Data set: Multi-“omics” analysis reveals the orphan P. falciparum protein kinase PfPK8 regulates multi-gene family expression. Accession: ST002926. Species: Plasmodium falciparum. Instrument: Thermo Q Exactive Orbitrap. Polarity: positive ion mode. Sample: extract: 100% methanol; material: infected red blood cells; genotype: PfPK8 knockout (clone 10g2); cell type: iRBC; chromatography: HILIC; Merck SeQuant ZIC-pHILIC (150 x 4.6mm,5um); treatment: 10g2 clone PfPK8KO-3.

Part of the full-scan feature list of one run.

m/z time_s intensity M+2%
87.511 327 1.3e6 -
1130.310 327 1.2e6 -
708.543 327 1.0e6 -
1055.295 327 9.6e5 -
663.574 327 6.7e5 -
87.287 327 6.6e5 -
130.050 327 6.3e5 -
339.345 327 6.0e5 -
344.201 327 5.6e5 -
762.519 327 4.7e5 -
87.846 327 4.2e5 -
849.771 327 3.8e5 -
239.237 327 3.3e5 -
803.635 327 3.2e5 -
144.982 328 1.4e6 -
132.102 328 1.1e6 -
195.122 328 9.5e5 -
151.096 328 7.1e5 -
104.070 328 6.4e5 -
166.050 328 5.6e5 -
706.596 328 4.1e5 -
171.149 328 3.2e5 -
1132.304 329 6.9e5 -
822.601 329 6.5e5 -
739.510 329 3.7e5 -
688.588 329 3.6e5 -
538.520 329 3.6e5 -
1205.330 329 3.2e5 -
722.560 330 8.0e5 -
578.521 330 2.5e5 -
636.404 331 9.2e5 -
603.535 331 5.7e5 -
642.596 332 9.9e5 -
340.259 333 3.5e5 -
587.543 333 3.3e5 -
86.178 333 2.8e5 -
179.106 334 4.9e5 -
760.357 335 5.7e5 -
627.575 335 3.0e5 -
238.114 336 8.3e5 -
353.266 337 3.6e5 -
86.066 338 8.0e5 -
907.260 338 6.0e5 -
189.123 338 5.7e5 -
902.813 339 3.1e5 -
802.630 340 1.0e6 -
692.522 340 9.8e5 -
260.149 340 8.0e5 -
661.560 340 6.9e5 -
686.568 340 6.6e5 -
89.842 340 4.9e5 -
735.641 341 3.1e5 -
429.374 341 2.9e5 -
369.240 341 2.6e5 -
658.540 342 5.2e5 -
267.268 342 3.1e5 -
257.266 342 3.0e5 -
392.287 343 7.3e5 -
764.528 344 5.9e5 -
1206.321 344 5.5e5 -
89.842 344 4.8e5 -
788.693 344 4.1e5 -
384.187 345 1.1e6 -
1058.290 345 5.9e5 -
834.236 345 5.7e5 -
901.806 345 5.2e5 -
166.050 345 3.2e5 -
981.276 346 8.4e5 -
86.952 346 6.9e5 -
686.570 346 5.9e5 -
343.161 346 5.0e5 -
675.541 346 4.9e5 -
664.585 346 4.8e5 -
812.677 346 3.6e5 -
793.557 346 3.2e5 -
124.039 346 2.5e5 -
758.716 347 4.7e5 -
585.528 347 4.6e5 -
1128.314 348 7.3e5 -
214.090 348 2.4e5 -
298.274 348 2.0e5 -
729.526 349 4.3e5 -
624.556 349 3.1e5 -
678.507 350 5.1e5 -
397.271 350 2.8e5 -
87.287 351 5.4e5 -
760.807 351 2.5e5 -
383.330 351 1.8e5 -
816.639 352 5.2e5 -
797.587 353 5.0e5 -
87.511 354 9.1e5 -
219.134 354 5.6e5 -
813.547 354 5.2e5 -
762.519 354 3.6e5 -
871.756 354 2.3e5 -
817.712 354 2.1e5 -
228.196 355 8.6e5 -
86.952 355 5.9e5 -
496.340 355 2.6e5 -
215.139 356 1.1e6 -
